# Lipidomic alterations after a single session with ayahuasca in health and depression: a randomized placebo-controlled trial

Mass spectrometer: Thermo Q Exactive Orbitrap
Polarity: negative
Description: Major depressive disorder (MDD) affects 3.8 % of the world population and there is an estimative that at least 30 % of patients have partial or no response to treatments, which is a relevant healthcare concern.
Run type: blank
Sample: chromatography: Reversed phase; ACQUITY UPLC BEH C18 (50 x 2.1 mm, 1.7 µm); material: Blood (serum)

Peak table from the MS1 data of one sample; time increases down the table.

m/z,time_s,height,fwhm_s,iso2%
598.219,482,9.6e4,17,-
162.020,482,1.6e5,98,-
116.080,482,1.2e5,7,-
259.119,482,1.1e5,10,-
390.914,482,1.1e5,12,-
283.155,482,9.4e4,11,-
215.165,482,8.3e4,4,-
568.226,483,1.8e5,17,-
300.081,483,1.4e5,25,-
165.019,483,1.1e5,6,-
302.999,483,1.1e5,5,-
139.023,483,9.0e4,6,-
202.030,484,1.7e5,6,-
333.155,484,1.3e5,5,-
231.087,484,9.6e4,44,-
313.238,484,9.1e4,23,-
315.181,484,8.7e4,8,-
358.945,484,8.6e4,7,-
323.220,484,8.0e4,6,-
227.129,484,8.0e4,5,-
186.114,485,1.3e5,51,-
229.108,485,1.1e5,17,-
199.053,485,1.1e5,11,-
440.250,485,1.0e5,7,-
548.258,485,3.7e5,45,-
141.011,485,3.1e5,12,-
171.066,485,1.5e5,20,-
182.989,485,1.5e5,21,-
685.600,485,1.5e5,13,-
155.108,485,1.3e5,32,-
512.838,485,8.2e4,11,-
234.158,486,2.2e5,6,-
159.976,487,2.7e5,25,-
365.032,487,1.0e5,5,-
301.129,487,8.6e4,20,-
373.186,487,1.8e5,15,-
475.253,487,1.1e5,5,-
345.228,487,9.1e4,6,-
216.992,488,2.5e5,9,-
412.896,488,2.0e5,9,-
